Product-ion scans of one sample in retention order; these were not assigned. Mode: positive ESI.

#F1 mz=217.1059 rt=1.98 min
M/Z,Relative
100.989,0.30
111.858,0.03
132.004,0.26
133.930,0.35
139.981,0.23
144.085,0.40
149.979,0.48
150.009,0.32
151.939,0.20
158.082,0.05
167.032,0.40
176.934,0.21
177.063,0.29
178.928,0.17
186.037,0.57
186.911,0.24
192.955,0.29
193.945,0.14
194.948,0.59
195.049,0.41
195.944,0.26
196.900,0.22
207.951,0.34
217.107,1.00

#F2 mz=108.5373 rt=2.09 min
M/Z,Relative
75.889,0.08
83.048,0.56
87.003,0.89
98.986,1.00

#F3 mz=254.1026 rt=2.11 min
M/Z,Relative
95.045,0.35
113.058,0.33
114.092,0.29
126.013,0.46
133.085,0.48
136.085,0.37
139.037,0.29
139.117,0.35
141.174,0.30
164.985,0.33
167.078,0.23
172.096,1.00
173.098,0.34
174.068,0.23
178.003,0.47
178.901,0.23
184.913,0.37
191.970,0.48
192.997,0.35
197.106,0.24
213.024,0.23
213.117,0.33
214.000,0.32
222.894,0.33
225.043,0.38
228.934,0.54
236.134,0.04
237.131,0.35
237.155,0.34
239.154,0.40
242.104,0.04

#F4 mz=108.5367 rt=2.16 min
M/Z,Relative
86.006,0.58
87.000,0.75
97.027,0.76
99.009,1.00
105.045,0.93
106.034,0.76

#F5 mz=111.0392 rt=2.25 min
M/Z,Relative
79.014,0.18
87.004,1.00
88.021,0.54
90.003,0.26
90.021,0.17
96.010,0.30
97.027,0.47
98.014,0.22
99.012,0.45
99.126,0.16
99.867,0.12
100.013,0.18
100.028,0.32
103.974,0.12
109.021,0.25
109.041,0.40
111.038,0.22

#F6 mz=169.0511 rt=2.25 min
M/Z,Relative
93.037,0.12
109.027,0.13
109.102,0.11
111.013,0.21
121.975,0.09
121.993,0.09
125.093,0.09
125.971,0.10
134.073,0.09
139.980,0.20
141.058,0.21
141.115,0.06
141.976,0.09
142.057,0.17
143.058,0.13
144.960,0.12
146.032,0.10
146.962,0.13
149.965,0.08
153.093,0.07
162.974,0.11
165.954,0.06
165.983,0.14
166.065,0.08
167.068,0.13
169.051,1.00

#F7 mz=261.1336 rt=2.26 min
M/Z,Relative
95.082,0.06
101.951,0.31
103.048,0.31
109.031,0.29
110.975,0.22
130.049,0.27
143.995,0.30
144.014,0.44
156.071,0.38
162.008,0.26
163.004,0.47
170.060,0.37
172.099,0.38
173.031,0.28
177.008,0.34
181.008,0.29
183.106,0.24
191.068,0.41
191.148,0.36
203.034,0.33
203.060,0.28
210.992,0.49
214.140,0.21
216.065,0.24
219.960,0.26
221.044,0.24
225.145,0.24
227.133,0.10
235.942,0.30
239.129,0.26
240.033,0.28
249.065,0.03
261.133,1.00

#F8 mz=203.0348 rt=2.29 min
M/Z,Relative
84.956,0.30
86.061,0.39
105.084,0.35
116.975,0.31
130.089,0.35
135.122,0.49
136.060,0.03
141.967,0.37
143.996,1.00
145.931,0.18
153.132,0.15
158.120,0.28
162.009,0.77
162.028,0.34
167.135,0.31
169.087,0.40
179.037,0.29
179.117,0.07
180.017,0.35
185.021,0.22
186.955,0.35
187.063,0.35
187.099,0.35
198.135,0.46
201.059,0.19
203.037,0.28

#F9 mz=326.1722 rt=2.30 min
M/Z,Relative
110.070,0.20
117.005,0.15
144.032,0.16
155.069,0.17
162.003,0.14
170.046,0.14
176.973,0.19
179.148,0.04
182.944,0.12
223.043,0.13
233.079,0.12
239.039,0.19
240.853,0.16
262.150,0.14
265.161,0.13
267.277,0.11
276.905,0.16
278.900,0.09
280.165,0.41
280.200,0.20
281.172,0.34
282.177,0.14
283.170,0.08
285.285,0.16
290.100,0.11
297.036,0.17
306.046,0.17
307.122,0.14
307.157,0.13
307.262,0.20
308.015,0.11
310.665,0.20
313.144,0.14
314.225,0.15
326.174,1.00

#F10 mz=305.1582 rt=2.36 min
M/Z,Relative
135.046,0.35
137.058,0.61
138.063,0.26
138.822,0.25
143.108,0.37
144.116,0.22
147.048,0.33
155.040,0.33
160.884,0.28
161.063,0.35
161.098,0.29
162.077,0.31
169.086,0.23
181.086,0.29
185.040,0.21
189.045,0.32
210.008,0.32
222.082,0.21
227.199,0.26
233.095,0.25
238.083,0.38
246.074,0.28
251.219,0.31
256.118,0.26
259.111,0.29
262.092,0.27
263.982,0.22
267.199,0.30
268.068,0.36
269.146,0.24
275.092,0.30
277.078,0.33
281.050,0.31
282.007,0.26
283.007,0.28
305.157,1.00

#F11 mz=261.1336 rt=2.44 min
M/Z,Relative
84.960,0.24
95.082,0.21
100.036,0.25
116.067,0.24
121.072,0.33
126.062,0.20
139.053,0.25
139.115,0.37
144.076,0.21
146.049,0.25
149.058,0.22
162.006,0.24
167.073,0.25
172.103,0.22
180.148,0.28
188.133,0.25
196.013,0.27
203.031,0.53
203.057,0.26
205.977,0.31
214.151,0.36
216.091,0.37
220.072,0.34
225.110,0.35
225.141,0.35
227.147,0.22
228.125,0.21
235.295,0.48
237.000,0.26
242.999,0.22
243.145,0.22
244.113,0.28
245.101,0.27
261.132,1.00

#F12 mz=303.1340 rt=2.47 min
M/Z,Relative
88.038,0.92
137.060,1.00
138.082,0.55
140.108,0.53
144.119,0.59
147.091,0.82
149.094,0.72
150.955,0.47
158.089,0.63
159.003,0.48
161.013,0.51
163.063,0.47
171.119,0.64
172.130,0.48
177.047,0.52
179.109,0.60
201.062,0.67
205.039,0.55
209.156,0.62
211.006,0.51
211.047,0.62
213.163,0.51
217.071,0.53
227.061,0.64
244.166,0.66
249.184,0.47
251.052,0.69
255.138,0.51
256.048,0.51
260.062,0.69
261.067,0.55
261.909,0.53
267.121,0.51
276.076,0.53
285.138,0.46
301.219,0.78

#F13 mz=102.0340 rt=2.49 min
M/Z,Relative
79.017,1.00
84.960,0.35
87.990,0.19
88.022,0.82
97.028,0.20
100.019,0.09

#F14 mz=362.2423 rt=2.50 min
M/Z,Relative
91.058,0.09
116.072,0.13
121.090,0.09
136.088,0.13
159.086,0.15
165.085,0.10
166.978,0.13
167.066,0.10
169.048,0.11
170.114,0.09
181.057,0.12
181.102,0.11
185.079,0.11
186.127,0.10
194.134,0.09
195.024,0.10
207.086,0.09
246.076,0.11
266.067,0.11
273.085,0.15
277.062,0.14
280.018,0.10
303.022,0.09
320.193,0.10
321.891,0.11
325.071,0.13
329.114,0.10
329.156,0.13
337.209,0.09
338.916,0.11
339.114,0.10
345.219,0.09
351.136,0.16
353.176,0.10
360.160,0.14
362.245,1.00

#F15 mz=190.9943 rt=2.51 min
M/Z,Relative
96.956,0.11
98.977,0.09
117.053,0.16
121.973,0.28
125.062,0.10
126.968,0.12
127.071,0.08
130.088,0.11
131.929,0.12
132.984,0.07
139.110,0.10
139.982,0.32
146.039,0.11
149.967,0.22
150.962,0.08
151.050,0.19
154.968,0.07
158.065,0.12
162.054,0.07
166.904,0.11
166.982,0.23
167.063,0.15
167.979,1.00
168.977,0.08
169.053,0.12
169.973,0.13
172.104,0.09
173.062,0.09
173.107,0.07
175.043,0.09
178.073,0.11
178.997,0.07
179.080,0.08
180.084,0.11
189.144,0.10
190.993,0.10

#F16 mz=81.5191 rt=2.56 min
M/Z,Relative
76.777,0.04
79.016,1.00

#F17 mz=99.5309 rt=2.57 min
M/Z,Relative
82.878,0.12
87.003,0.52
88.024,0.69
97.028,1.00

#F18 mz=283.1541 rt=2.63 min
M/Z,Relative
112.085,0.13
125.062,0.13
127.076,0.11
147.084,0.10
148.059,0.12
168.138,0.14
178.059,0.11
181.014,0.12
182.203,0.12
183.033,0.10
193.157,0.11
198.051,0.14
199.070,0.14
200.915,0.15
201.050,0.12
205.087,0.11
208.119,0.16
211.098,0.11
219.016,0.14
229.015,0.14
231.087,0.14
240.159,0.13
240.280,0.14
241.050,0.14
241.103,0.11
242.030,0.10
243.064,0.16
248.165,0.10
257.057,0.11
262.076,0.14
265.112,0.14
265.156,0.14
266.251,0.14
275.125,0.14
281.143,0.19
283.155,1.00

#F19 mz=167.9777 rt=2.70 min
M/Z,Relative
84.958,0.27
90.952,0.21
98.956,0.27
99.007,0.24
105.975,0.23
116.964,0.22
123.075,0.17
125.060,0.14
125.097,0.28
125.962,0.16
125.983,0.18
126.950,0.27
126.975,0.17
126.995,0.28
130.960,0.23
135.978,0.10
139.979,0.24
140.997,0.33
141.990,0.35
143.989,0.21
144.959,0.39
145.003,0.12
149.133,0.15
150.135,0.28
151.096,0.16
154.967,0.23
158.089,0.24
159.000,0.29
167.977,1.00

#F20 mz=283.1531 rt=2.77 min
M/Z,Relative
137.096,0.23
139.110,0.26
149.150,0.21
151.152,0.27
153.090,0.15
161.096,0.23
169.086,0.29
171.082,0.23
190.096,0.23
196.166,0.25
197.042,0.17
199.168,0.17
200.050,0.23
205.124,0.18
215.985,0.19
217.044,0.35
218.115,0.19
221.019,0.16
223.102,0.31
233.079,0.25
234.990,0.21
242.126,0.16
243.027,0.29
243.089,0.29
244.038,0.24
245.195,0.25
247.060,0.23
251.070,0.15
260.068,0.23
263.136,0.19
265.143,0.22
266.131,0.23
275.065,0.29
279.090,0.16
281.144,0.19
283.155,1.00

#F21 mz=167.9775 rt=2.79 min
M/Z,Relative
84.961,0.28
95.084,0.42
98.014,0.38
99.007,0.05
102.971,0.24
108.949,0.32
112.990,0.25
114.951,0.23
116.970,0.34
123.075,0.32
123.113,0.36
126.954,0.29
128.021,0.35
136.954,0.31
137.037,0.07
139.982,0.38
143.995,0.42
144.960,0.23
145.005,0.31
145.993,0.50
146.960,0.45
149.957,0.27
149.963,0.28
151.077,0.20
151.118,0.27
152.041,0.25
153.092,0.23
155.991,0.32
159.008,0.32
160.055,0.34
162.008,0.40
167.978,1.00

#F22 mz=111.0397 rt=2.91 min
M/Z,Relative
86.999,0.58
88.021,0.53
89.036,0.53
90.006,0.42
96.008,0.77
97.028,1.00
98.018,0.60
99.013,0.53
99.941,0.13
100.012,0.36
100.028,0.53

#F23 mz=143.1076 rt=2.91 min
M/Z,Relative
79.050,0.25
84.958,0.35
85.062,0.52
97.099,0.32
107.088,0.48
118.962,0.31
125.060,0.48
125.097,0.96
125.984,0.21
126.009,0.35
133.068,0.41
143.109,1.00

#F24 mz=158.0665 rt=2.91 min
M/Z,Relative
95.084,0.97
97.967,0.26
111.985,0.51
113.096,0.44
127.040,0.36
141.096,1.00
142.049,0.52
148.057,0.76
151.104,0.05
155.987,0.48
158.067,0.57

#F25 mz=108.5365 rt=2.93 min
M/Z,Relative
81.961,0.66
87.000,0.95
97.029,1.00

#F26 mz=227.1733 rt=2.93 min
M/Z,Relative
93.084,0.30
108.093,0.30
109.062,0.34
109.102,0.42
113.107,0.38
114.091,0.53
123.056,0.40
123.080,0.31
127.974,0.38
133.105,0.33
136.094,0.35
137.063,0.34
139.117,0.45
141.096,0.30
143.999,0.29
144.998,0.40
149.094,0.33
149.131,0.39
150.060,0.37
162.011,0.33
163.940,0.34
166.855,0.33
167.029,0.34
167.073,0.37
169.001,0.26
185.982,0.36
186.104,0.37
186.984,0.63
190.096,0.42
202.120,0.28
209.155,0.46
210.161,0.37
213.117,0.32
218.171,0.33
223.956,0.36
227.175,1.00

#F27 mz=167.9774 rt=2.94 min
M/Z,Relative
84.961,1.00
89.058,0.36
93.073,0.27
95.086,0.50
98.957,0.56
108.938,0.26
109.027,0.50
115.969,0.29
116.962,0.31
116.981,0.40
122.943,0.40
125.986,0.46
126.959,0.30
127.033,0.28
132.022,0.45
137.024,0.36
139.984,0.64
144.004,0.84
144.958,0.33
149.058,0.41
149.965,0.33
150.086,0.21
151.108,0.51
158.067,0.44
162.007,0.40
167.981,0.71

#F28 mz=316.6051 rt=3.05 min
M/Z,Relative
105.072,0.38
110.977,0.38
112.988,0.30
153.053,0.39
166.144,0.29
167.111,0.34
172.059,0.45
179.103,0.30
181.049,0.35
183.114,0.29
187.071,0.32
206.191,0.43
209.047,0.39
217.159,0.34
221.052,0.38
224.076,0.35
226.151,0.34
227.031,0.31
232.061,0.30
235.148,0.37
249.115,0.51
251.131,0.32
265.143,0.30
270.093,0.43
271.087,0.38
283.157,0.44
285.060,0.33
297.098,0.44
297.170,0.39
298.170,0.39
301.169,0.34
302.036,0.32
305.097,1.00
306.100,0.34
309.105,0.31
314.109,0.41

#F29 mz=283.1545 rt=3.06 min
M/Z,Relative
95.049,0.69
98.979,0.76
99.043,0.81
101.055,0.87
109.102,0.81
113.069,0.86
123.044,0.79
124.047,1.00
124.123,0.63
133.084,0.96
149.102,0.83
150.023,1.00
160.008,0.64
169.006,0.64
169.133,0.79
172.978,0.74
177.166,0.69
178.059,0.70
181.048,0.73
183.020,0.69
183.101,0.61
187.012,0.73
193.104,0.77
195.096,0.69
207.097,0.63
217.892,0.80
221.029,0.66
223.090,0.64
225.112,0.66
237.030,0.77
244.098,0.90
247.142,0.81
254.053,0.67
267.154,0.71
270.075,1.00
279.064,0.70

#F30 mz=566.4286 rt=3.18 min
M/Z,Relative
114.107,0.06
141.001,0.04
149.060,0.04
151.041,0.04
172.137,0.05
191.065,0.04
209.167,0.09
226.189,0.08
227.177,0.10
228.160,0.15
228.182,0.09
229.162,0.04
232.094,0.04
287.081,0.04
308.039,0.05
321.262,0.04
322.250,0.16
323.187,0.04
340.261,0.05
351.239,0.05
353.172,0.04
376.038,0.05
432.045,0.04
434.356,0.07
435.335,0.06
451.167,0.04
453.344,0.08
461.713,0.05
481.295,0.04
485.526,0.04
531.410,0.04
548.422,0.26
549.425,0.07
555.757,0.04
559.325,0.04
566.427,1.00

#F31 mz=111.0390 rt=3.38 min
M/Z,Relative
74.977,0.18
79.016,0.32
87.000,0.25
88.005,0.30
88.021,0.31
89.002,0.35
91.009,0.25
96.917,0.29
97.028,1.00
98.890,0.10
99.013,0.33

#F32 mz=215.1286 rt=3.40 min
M/Z,Relative
95.088,0.41
107.082,0.36
122.120,0.03
125.095,0.31
126.093,0.41
135.076,0.14
139.126,0.32
143.106,0.31
143.125,0.27
144.998,0.30
151.931,0.20
155.099,0.22
156.108,0.42
157.039,0.24
169.984,0.26
174.811,0.14
174.940,0.32
175.000,0.28
175.940,0.26
179.063,0.28
184.057,0.36
184.117,0.17
190.999,0.26
195.971,0.30
198.028,0.28
198.151,0.32
200.095,0.28
202.072,0.39
215.132,1.00

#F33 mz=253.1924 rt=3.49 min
M/Z,Relative
84.046,0.51
99.993,0.30
100.993,0.43
111.080,0.39
131.067,0.38
131.087,0.42
138.136,0.45
139.125,0.40
151.089,0.28
157.138,0.44
161.124,0.30
165.128,0.48
167.094,0.37
170.026,0.43
172.097,1.00
172.971,0.32
173.093,0.43
186.129,0.39
189.037,0.48
192.953,0.53
195.074,0.48
195.105,0.47
195.138,0.46
199.110,0.47
207.982,0.29
211.139,0.39
219.138,0.31
223.114,0.48
236.164,0.37
237.150,0.32
237.220,0.31
244.113,0.48
246.121,0.29
247.086,0.39
251.159,0.32
253.192,0.75

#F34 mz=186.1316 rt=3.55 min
M/Z,Relative
77.004,0.12
83.088,0.15
84.958,0.09
85.026,0.11
95.014,0.15
97.987,0.11
99.066,0.11
100.080,0.09
101.087,0.11
103.057,0.10
109.071,0.10
115.962,0.11
123.970,0.07
125.062,0.12
125.960,0.07
126.968,0.12
127.073,0.11
127.092,0.18
128.985,0.10
139.112,0.12
140.994,0.13
141.051,0.08
143.959,0.18
143.994,0.09
145.105,0.33
146.990,0.12
151.077,0.09
162.010,0.09
163.115,1.00
164.117,0.43
167.111,0.09
176.072,0.09
180.017,0.12
181.015,0.12
181.125,0.26
186.132,0.41

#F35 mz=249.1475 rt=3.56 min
M/Z,Relative
117.093,0.27
127.096,0.40
148.023,0.39
151.043,0.16
153.913,0.03
159.091,0.34
176.191,0.30
185.043,0.21
190.944,0.03
191.104,0.40
193.090,0.23
196.944,0.29
199.051,0.43
201.005,0.26
212.070,0.10
220.095,0.22
227.108,0.12
228.052,0.28
230.099,0.27
231.053,0.33
231.132,0.22
232.082,0.29
243.015,0.03
249.145,1.00

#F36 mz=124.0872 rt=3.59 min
M/Z,Relative
79.018,0.53
82.019,0.46
91.026,1.00
97.099,0.31
100.035,0.93
106.032,0.31
109.039,0.90
110.958,0.40
113.035,0.50
124.087,1.00

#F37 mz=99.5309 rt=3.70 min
M/Z,Relative
87.004,0.98
88.020,0.69
96.017,1.00
97.025,0.66
97.991,0.54

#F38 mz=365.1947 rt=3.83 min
M/Z,Relative
109.068,0.65
117.091,0.60
135.080,0.46
139.049,0.50
140.075,0.50
143.087,0.50
148.113,0.49
172.096,0.65
175.978,0.46
184.114,0.41
185.116,0.46
192.095,0.49
193.129,0.47
195.113,0.50
203.034,0.51
212.114,0.42
230.067,0.45
235.143,0.42
248.137,0.49
251.175,0.48
267.135,0.42
267.850,0.50
275.185,0.63
283.167,0.53
284.155,0.49
286.133,0.47
289.150,0.53
295.941,0.46
305.185,0.56
308.033,0.59
316.967,0.55
321.240,0.79
331.190,0.43
363.179,1.00
363.211,0.51
365.199,0.94

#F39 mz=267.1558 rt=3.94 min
M/Z,Relative
101.060,0.26
109.067,0.25
113.058,0.21
113.132,0.27
121.105,0.24
124.048,0.22
145.070,0.16
147.127,0.29
162.054,0.24
162.974,0.16
172.094,0.29
173.099,0.21
175.071,0.18
186.120,0.26
189.135,0.20
190.994,0.29
191.106,0.21
193.198,0.28
194.070,0.20
196.094,0.19
198.053,0.27
200.146,0.21
203.153,0.28
205.005,0.24
205.107,0.29
205.173,0.21
207.145,0.30
208.128,0.21
216.017,0.21
218.121,0.27
222.150,0.20
233.146,0.24
249.148,0.18
251.197,0.19
265.101,0.26
267.159,1.00

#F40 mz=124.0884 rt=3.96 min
M/Z,Relative
81.071,0.12
90.021,0.20
95.086,0.18
96.087,0.19
107.087,0.11
112.020,0.24
122.116,0.17
124.087,1.00

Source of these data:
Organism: Homo sapiens
MS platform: maXis
Preparation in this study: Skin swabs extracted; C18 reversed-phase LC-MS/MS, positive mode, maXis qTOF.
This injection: material: skin swab; method: C18 reversed-phase, positive mode, maXis
Study: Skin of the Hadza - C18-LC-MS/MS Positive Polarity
